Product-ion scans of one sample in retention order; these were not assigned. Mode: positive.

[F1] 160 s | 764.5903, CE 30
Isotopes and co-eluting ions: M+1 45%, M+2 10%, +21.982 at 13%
# VERY STRONG
184.0734
# WEAK
86.0972

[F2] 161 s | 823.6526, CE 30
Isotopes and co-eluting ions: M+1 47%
# VERY STRONG
184.0736
# MEDIUM
92.1043
# WEAK
86.0973,706.5399

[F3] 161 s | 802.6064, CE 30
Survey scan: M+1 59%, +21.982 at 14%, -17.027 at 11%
# VERY STRONG
184.0735
# MEDIUM
86.0970,92.1053,219.1745
# WEAK
220.1789

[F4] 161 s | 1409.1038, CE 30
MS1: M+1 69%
# VERY STRONG
184.0735
# MEDIUM
111.8670,244.8616,309.0596,368.0580,546.9134,618.9764,724.0047,886.0622,1061.7855

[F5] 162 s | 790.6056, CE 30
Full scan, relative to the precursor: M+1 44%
# VERY STRONG
184.0735
# MEDIUM
86.0972,605.5503
# WEAK
95.0861

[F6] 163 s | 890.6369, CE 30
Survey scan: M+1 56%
# VERY STRONG
184.0735
# MEDIUM
86.0970,92.1035
# WEAK
124.9999

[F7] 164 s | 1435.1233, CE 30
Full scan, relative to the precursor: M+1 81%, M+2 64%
# VERY STRONG
184.0737
# MEDIUM
116.6989,161.4118,252.5030,272.7787

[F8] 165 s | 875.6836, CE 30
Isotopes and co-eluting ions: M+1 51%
# VERY STRONG
184.0735
# WEAK
86.0970,92.1031

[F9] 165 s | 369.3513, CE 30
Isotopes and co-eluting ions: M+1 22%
# VERY STRONG
92.1024,95.0859,109.1014,147.1168,161.1327,175.1489,201.1639,369.3513
# STRONG
121.1023,276.9605

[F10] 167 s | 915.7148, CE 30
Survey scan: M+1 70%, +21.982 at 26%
# VERY STRONG
184.0737
# MEDIUM
92.1027,99.9381,410.2011,436.8618,508.2610,578.1375,867.5986

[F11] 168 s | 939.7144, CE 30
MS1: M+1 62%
# VERY STRONG
184.0733
# STRONG
92.0997,92.1048,427.8900,490.9371,662.0648
# MEDIUM
120.9451,126.1549,499.1921,549.7019

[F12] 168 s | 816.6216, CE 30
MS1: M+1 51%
# VERY STRONG
184.0735
# MEDIUM
86.0971

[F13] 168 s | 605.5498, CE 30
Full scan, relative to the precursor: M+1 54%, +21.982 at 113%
# VERY STRONG
92.1010,92.1063,95.0862,511.5505,605.5466
# STRONG
109.1013,197.0333,281.0636,317.3067,538.3558

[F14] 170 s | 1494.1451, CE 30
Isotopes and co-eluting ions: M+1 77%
# VERY STRONG
184.0735
# WEAK
125.0001

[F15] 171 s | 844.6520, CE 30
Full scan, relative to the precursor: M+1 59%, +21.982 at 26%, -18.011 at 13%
# VERY STRONG
184.0735
# WEAK
86.0971

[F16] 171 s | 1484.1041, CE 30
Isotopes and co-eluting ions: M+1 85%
# VERY STRONG
184.0735
# MEDIUM
125.0002

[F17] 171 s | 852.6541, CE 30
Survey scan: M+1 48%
# VERY STRONG
184.0735
# STRONG
92.1018
# MEDIUM
69.8985,106.1031,291.7628,521.4453,532.9266

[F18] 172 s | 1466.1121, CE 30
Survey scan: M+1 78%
# VERY STRONG
184.0735
# MEDIUM
252.9169,1045.5597
# WEAK
105.0680,253.0748,506.1401

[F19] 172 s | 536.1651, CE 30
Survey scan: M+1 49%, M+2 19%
# VERY STRONG
299.0623
# STRONG
167.0559
# MEDIUM
91.0579,149.0442,262.2526,281.0524,320.8307,344.9765,359.0289,415.0369

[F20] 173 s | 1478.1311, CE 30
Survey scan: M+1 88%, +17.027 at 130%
# VERY STRONG
184.0735
# MEDIUM
125.0001

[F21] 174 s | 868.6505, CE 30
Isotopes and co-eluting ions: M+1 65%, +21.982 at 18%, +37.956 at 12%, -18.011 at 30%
# VERY STRONG
184.0735
# MEDIUM
86.0973,92.1011,92.1070
# WEAK
298.9833,571.5966,691.4233

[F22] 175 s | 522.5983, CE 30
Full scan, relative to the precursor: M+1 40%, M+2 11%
# VERY STRONG
522.5977
# MEDIUM
92.1037,265.2724
# WEAK
58.0640,58.0665,99.1208,128.9448,264.2698,266.2783,399.8200

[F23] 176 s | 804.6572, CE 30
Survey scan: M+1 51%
# VERY STRONG
184.0736
# WEAK
86.0972,92.1006

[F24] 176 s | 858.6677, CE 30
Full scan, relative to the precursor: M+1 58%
# VERY STRONG
184.0735
# STRONG
92.1026
# MEDIUM
73.1046,191.2384,230.0286,299.0133,370.6950,426.0775

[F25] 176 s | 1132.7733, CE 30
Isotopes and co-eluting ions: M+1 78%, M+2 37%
# VERY STRONG
262.2531,264.2670
# STRONG
92.1035,192.9789,455.3700,628.6055,652.0344,757.3417,915.6587,1009.8275

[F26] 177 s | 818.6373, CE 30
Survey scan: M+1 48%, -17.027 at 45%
# VERY STRONG
184.0735
# MEDIUM
86.0972

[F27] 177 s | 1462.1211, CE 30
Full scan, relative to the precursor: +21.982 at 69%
# VERY STRONG
184.0737
# MEDIUM
389.7943,641.6578,700.0283,757.3160,774.9495,957.7842,982.1235,1089.8871,1167.2733

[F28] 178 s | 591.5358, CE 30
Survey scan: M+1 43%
# VERY STRONG
64.3003,64.7745,65.1062,77.6001,86.9315,113.3931,117.2855,129.5091,138.3125,250.3361

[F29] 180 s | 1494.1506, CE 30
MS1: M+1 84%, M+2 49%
# VERY STRONG
184.0737
# MEDIUM
125.0001,606.5519,669.8103,715.3934
# WEAK
459.4203,575.8304,669.6921

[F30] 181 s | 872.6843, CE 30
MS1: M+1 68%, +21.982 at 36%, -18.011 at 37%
# VERY STRONG
184.0736
# MEDIUM
86.0975,92.1019,347.2208,687.6214
# WEAK
78.0793,92.1068,110.8782,355.7935

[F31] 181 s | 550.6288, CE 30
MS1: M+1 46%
# VERY STRONG
550.6292
# WEAK
61.1779,61.1814,92.1050,298.3477

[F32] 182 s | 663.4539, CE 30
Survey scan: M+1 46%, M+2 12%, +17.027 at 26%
# VERY STRONG
495.2664
# STRONG
439.2036,551.3291
# MEDIUM
57.0709,327.0779,383.1409,607.3923
# WEAK
55.0299

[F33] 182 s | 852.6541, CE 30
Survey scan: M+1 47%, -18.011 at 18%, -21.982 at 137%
# VERY STRONG
184.0734
# MEDIUM
86.0972,92.1035,94.8870,194.0492,234.1503,235.7764,263.8187,287.2032,563.0319

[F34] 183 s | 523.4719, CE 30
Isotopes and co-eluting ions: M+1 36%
# VERY STRONG
57.0708,59.0613,95.0861,195.9905,254.2507,292.8342,315.2593,384.2968

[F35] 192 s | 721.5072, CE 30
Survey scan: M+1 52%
# VERY STRONG
59.0613,184.0734
# MEDIUM
92.1041,185.0769
# WEAK
86.0969,124.9998

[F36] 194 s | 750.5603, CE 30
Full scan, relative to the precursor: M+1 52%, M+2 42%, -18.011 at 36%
# VERY STRONG
88.1128
# MEDIUM
184.0735
# WEAK
185.0767

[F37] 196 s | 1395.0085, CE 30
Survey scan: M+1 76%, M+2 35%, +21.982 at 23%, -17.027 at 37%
# VERY STRONG
549.4846,577.5239
# STRONG
109.1019,968.7883
# MEDIUM
223.7988,286.8534

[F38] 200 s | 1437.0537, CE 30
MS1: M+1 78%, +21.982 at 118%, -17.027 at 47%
# VERY STRONG
577.5178,591.5357
# STRONG
425.7972,1093.9628

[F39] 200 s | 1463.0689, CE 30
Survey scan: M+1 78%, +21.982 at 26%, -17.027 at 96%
# VERY STRONG
143.9419,314.2337,461.9301,591.5269,603.5355,923.4527,1184.8585

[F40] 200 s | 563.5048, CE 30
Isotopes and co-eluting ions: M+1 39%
# VERY STRONG
57.0708,59.0614,69.0707,71.0865,81.0707,83.0863,95.0861,109.1022,407.3364,563.4996

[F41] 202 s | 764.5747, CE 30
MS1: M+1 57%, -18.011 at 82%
# VERY STRONG
102.1283
# MEDIUM
60.0819,92.1005,92.1062,184.0737
# WEAK
135.0803,158.8708,266.0344,427.9829,723.0294

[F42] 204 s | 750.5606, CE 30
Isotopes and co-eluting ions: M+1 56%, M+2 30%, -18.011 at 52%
# VERY STRONG
88.1128
# MEDIUM
92.1034
# WEAK
102.0261,123.0806,151.1483,184.0736,330.8425,590.7653,590.9284

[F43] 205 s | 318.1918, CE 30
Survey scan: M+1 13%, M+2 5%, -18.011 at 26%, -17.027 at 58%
# VERY STRONG
92.1017,99.0448,185.7995,217.8846

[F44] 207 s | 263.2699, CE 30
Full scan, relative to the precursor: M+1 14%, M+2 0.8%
# VERY STRONG
132.1385
# MEDIUM
146.1539
# WEAK
86.0972

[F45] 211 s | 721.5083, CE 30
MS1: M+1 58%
# VERY STRONG
59.0613,184.0737
# STRONG
55.9164,92.1038,153.1980,456.4065
# MEDIUM
72.8980,123.8895

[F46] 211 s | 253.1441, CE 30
# VERY STRONG
92.1001,92.1051,95.0860,98.9844,107.0862,109.1017,119.0865,123.0809,138.8637
# STRONG
94.8956

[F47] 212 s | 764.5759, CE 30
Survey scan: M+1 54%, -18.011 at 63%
# VERY STRONG
102.1283
# MEDIUM
92.1029,184.0738,622.9749
# WEAK
60.0818,88.1127,145.8978,184.9611,490.7879

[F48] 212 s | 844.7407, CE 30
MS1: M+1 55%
# VERY STRONG
92.1042,95.0861,121.1020,184.0733,578.1721
# STRONG
81.0706,92.0991,102.0080,309.9193,339.7748

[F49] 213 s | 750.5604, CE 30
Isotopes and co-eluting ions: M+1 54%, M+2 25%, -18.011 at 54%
# VERY STRONG
88.1128
# MEDIUM
92.1028,186.0732
# WEAK
59.0614,304.0797,675.7809

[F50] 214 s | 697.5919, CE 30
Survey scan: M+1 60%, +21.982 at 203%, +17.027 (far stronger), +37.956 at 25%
# VERY STRONG
81.0705,92.1035,95.0863,107.0856,109.1013,135.1170,242.8324,249.9124,321.3240,697.5885

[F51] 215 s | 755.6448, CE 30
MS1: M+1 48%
# VERY STRONG
59.0614
# MEDIUM
60.5262,67.8438,72.8668,113.9675,122.7089,201.3108,276.8068

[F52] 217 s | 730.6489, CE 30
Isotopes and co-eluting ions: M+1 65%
# VERY STRONG
109.1017,184.0734
# STRONG
72.0387,135.1174,161.1324,170.8416,369.3510,378.2172,584.6078,681.2648

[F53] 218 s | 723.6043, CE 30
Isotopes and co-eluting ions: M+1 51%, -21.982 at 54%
# VERY STRONG
355.2567,495.2642,723.5983
# STRONG
62.0380,92.1034,379.4075,436.8188,520.4303,532.4709

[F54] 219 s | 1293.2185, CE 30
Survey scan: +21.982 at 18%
# VERY STRONG
369.3512
# STRONG
161.1320,269.7284,370.3528,1062.1067
# MEDIUM
128.0037,211.2305,427.2370,570.0833

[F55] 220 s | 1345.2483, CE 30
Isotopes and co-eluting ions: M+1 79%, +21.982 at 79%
# VERY STRONG
369.3500
# STRONG
111.1264,183.0038,567.6019,929.2031

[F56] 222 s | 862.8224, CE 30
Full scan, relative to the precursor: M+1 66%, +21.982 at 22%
# VERY STRONG
71.0864,163.1655,189.0942,331.9751

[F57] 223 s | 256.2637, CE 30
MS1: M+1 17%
# VERY STRONG
256.2632
# MEDIUM
88.0766,92.1029,180.0485,206.9714

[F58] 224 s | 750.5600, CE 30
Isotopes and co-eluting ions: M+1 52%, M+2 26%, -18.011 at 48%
# VERY STRONG
88.1128
# MEDIUM
175.1475,369.3529,382.3247,701.8679
# WEAK
103.9281,147.1169,168.0478,464.1537,743.5499

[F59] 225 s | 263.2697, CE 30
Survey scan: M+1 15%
# VERY STRONG
132.1386
# MEDIUM
146.1540
# WEAK
86.0971

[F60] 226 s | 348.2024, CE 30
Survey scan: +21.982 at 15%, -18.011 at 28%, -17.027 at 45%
# VERY STRONG
92.1017,169.0857
# STRONG
66.0061,109.0655,127.9923,201.9657,277.7925,277.8939,279.7266,281.2866

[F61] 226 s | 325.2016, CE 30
# VERY STRONG
72.9847,92.1021,92.1070,95.0852,109.0651,121.1010,123.0810,311.2780

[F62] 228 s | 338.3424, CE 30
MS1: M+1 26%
# VERY STRONG
57.0708,69.0708,83.0862,97.1018,338.3412
# STRONG
55.0553,81.0707,95.0860,97.0652,111.1176

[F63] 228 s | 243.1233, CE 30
# VERY STRONG
92.1017,97.0654
# STRONG
95.0864,115.0757,123.0809,125.1492,137.0959,143.8635,207.1027

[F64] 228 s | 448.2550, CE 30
# VERY STRONG
88.1127
# STRONG
60.9482,97.0655,111.0439,135.0806,209.1168,252.1036,326.2798,354.3533

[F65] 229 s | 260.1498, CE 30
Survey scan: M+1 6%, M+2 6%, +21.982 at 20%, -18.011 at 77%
# VERY STRONG
92.1012
# STRONG
97.0652,109.1020,148.3243

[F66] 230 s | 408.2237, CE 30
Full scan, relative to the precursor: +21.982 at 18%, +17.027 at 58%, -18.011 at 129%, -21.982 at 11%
# VERY STRONG
99.1030,154.0740,282.9678,320.2439

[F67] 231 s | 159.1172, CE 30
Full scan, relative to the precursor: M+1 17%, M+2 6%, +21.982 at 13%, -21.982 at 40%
# VERY STRONG
159.1170
# MEDIUM
67.9494,81.8851,98.9848,99.0448,99.0557,99.0810,118.1229,131.0854,144.0940

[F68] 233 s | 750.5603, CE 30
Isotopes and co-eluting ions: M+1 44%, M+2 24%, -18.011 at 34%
# VERY STRONG
88.1128
# MEDIUM
92.1002,92.1051,109.9638,437.8484

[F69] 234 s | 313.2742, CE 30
# VERY STRONG
57.0709,83.0863,91.0549,95.0862,109.1021,149.0239,185.0966,313.2735
# STRONG
92.1053,217.0502

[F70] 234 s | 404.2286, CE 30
# VERY STRONG
69.9645,84.1015,87.9576,88.1124,92.1044,200.9761,244.9845

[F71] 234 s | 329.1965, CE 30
# VERY STRONG
92.1047,98.9848,102.1284
# STRONG
92.1001,105.0883,306.2776

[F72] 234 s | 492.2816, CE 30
# VERY STRONG
88.1127,102.1285
# STRONG
52.9951,75.8733,90.0922,278.8322

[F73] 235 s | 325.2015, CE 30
# VERY STRONG
92.1024,123.0805,237.9806
# STRONG
95.0856,96.8631,99.0450,147.1867,208.2208

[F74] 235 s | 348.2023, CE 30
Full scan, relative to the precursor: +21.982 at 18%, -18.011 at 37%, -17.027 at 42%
# VERY STRONG
169.0860
# STRONG
65.0570,92.1057,109.0654,340.3817

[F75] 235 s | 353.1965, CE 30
# VERY STRONG
103.0759
# STRONG
59.0500,114.2078
# MEDIUM
60.1932,86.1465,87.2832,87.6259,87.7257,122.5918,174.6994

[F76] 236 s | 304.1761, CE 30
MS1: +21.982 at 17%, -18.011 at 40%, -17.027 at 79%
# VERY STRONG
64.0704,139.1117,246.8137,282.9485

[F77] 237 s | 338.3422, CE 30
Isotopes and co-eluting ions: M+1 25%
# VERY STRONG
57.0709,69.0708,83.0863,97.1017,109.1016,111.1173,321.3149,338.3409
# STRONG
64.9999,95.0864

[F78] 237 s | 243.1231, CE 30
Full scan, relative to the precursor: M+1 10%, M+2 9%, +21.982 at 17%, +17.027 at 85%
# VERY STRONG
92.1045,97.0653
# STRONG
92.0988,95.0857,103.0160,115.0756,137.0958,227.1056,237.2241,241.0604

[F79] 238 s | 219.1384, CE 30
# VERY STRONG
52.0397,72.8844,93.9612,98.9764,159.1167,209.7848,214.7537,219.1380

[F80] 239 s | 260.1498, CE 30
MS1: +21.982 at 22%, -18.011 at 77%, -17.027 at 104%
# VERY STRONG
92.1035
# STRONG
57.2898,99.7388,132.3587,168.5156

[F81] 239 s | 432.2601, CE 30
# VERY STRONG
88.1128
# STRONG
102.1283
# MEDIUM
64.0127,136.1290

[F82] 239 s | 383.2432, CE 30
# VERY STRONG
55.9976,72.0303,74.0074,75.0381,171.9102

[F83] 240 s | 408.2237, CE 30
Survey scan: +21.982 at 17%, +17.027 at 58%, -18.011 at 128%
# VERY STRONG
55.4479,58.2475,61.1609,70.6753,76.7284,92.1044,99.9688,154.4968,179.2179

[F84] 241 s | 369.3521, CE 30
# VERY STRONG
92.1007,113.0595,168.9460,302.8248,369.3502
# STRONG
107.9084

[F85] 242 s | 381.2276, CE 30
# VERY STRONG
66.0344,123.0807,282.9296,282.9594

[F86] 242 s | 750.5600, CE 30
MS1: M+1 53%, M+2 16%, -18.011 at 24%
# VERY STRONG
88.1128
# MEDIUM
92.1007,586.2215,595.5689
# WEAK
122.0849,345.3859,349.7056

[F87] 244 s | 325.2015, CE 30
# VERY STRONG
92.1026,121.1010,123.0810
# STRONG
98.1297

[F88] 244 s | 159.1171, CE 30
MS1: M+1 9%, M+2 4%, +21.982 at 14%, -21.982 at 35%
# VERY STRONG
159.1172
# STRONG
99.0447,99.0814,118.1229
# MEDIUM
53.0541,74.0437,77.0976,81.0704,98.9848,144.0943

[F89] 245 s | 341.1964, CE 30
# VERY STRONG
71.0864,83.0864,97.0653,109.1014,111.0808,173.0957

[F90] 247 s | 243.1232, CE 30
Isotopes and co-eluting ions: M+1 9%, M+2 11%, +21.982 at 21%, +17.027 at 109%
# VERY STRONG
97.0655
# STRONG
60.6945,72.7941,88.3099,139.3575,142.4603,142.7479,160.0748,221.9702

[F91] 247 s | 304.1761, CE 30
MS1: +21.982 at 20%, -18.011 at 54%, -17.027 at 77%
# VERY STRONG
52.2983,58.7535,70.4012,78.6456,79.4717,86.4839,92.1003,161.2026

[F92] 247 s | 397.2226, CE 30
# VERY STRONG
73.9663,179.8918,225.2578,282.9506

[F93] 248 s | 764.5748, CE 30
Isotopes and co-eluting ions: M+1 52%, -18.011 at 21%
# VERY STRONG
102.1283
# MEDIUM
63.0964,113.0598,414.8036,589.6656

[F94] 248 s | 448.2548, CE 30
# VERY STRONG
88.1127
# STRONG
82.8857,92.1023,104.0083,209.1184

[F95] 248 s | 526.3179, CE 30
# VERY STRONG
88.1127,135.0808,209.1171
# STRONG
50.9289,102.1281,282.9502,282.9821,290.0254,452.2843

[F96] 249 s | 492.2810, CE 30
# VERY STRONG
88.1127,92.1028,102.1281
# STRONG
174.9408,207.9350

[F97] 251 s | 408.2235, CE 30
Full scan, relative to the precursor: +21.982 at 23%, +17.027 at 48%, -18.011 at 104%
# VERY STRONG
52.2960,54.3422,55.9864,72.6842,79.9253,94.6740,95.0819,155.7987,258.4513

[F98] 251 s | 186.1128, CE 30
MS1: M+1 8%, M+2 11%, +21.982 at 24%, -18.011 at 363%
# VERY STRONG
92.1007,92.1059,102.9614,109.0656,123.0811,126.0914,168.1023,182.1724,186.1113

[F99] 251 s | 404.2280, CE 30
# VERY STRONG
88.1127
# STRONG
83.0652,105.8631,282.9438,309.7230

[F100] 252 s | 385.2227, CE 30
# VERY STRONG
92.1009
# STRONG
58.0346,138.0638,155.9282,299.2772

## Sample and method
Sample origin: Homo sapiens
Mass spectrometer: Thermo Q Exactive Orbitrap
Material: melanoma cells
Strain: A375
Method: positive ion mode, C18 reversed phase
Extract: methanol
Sample: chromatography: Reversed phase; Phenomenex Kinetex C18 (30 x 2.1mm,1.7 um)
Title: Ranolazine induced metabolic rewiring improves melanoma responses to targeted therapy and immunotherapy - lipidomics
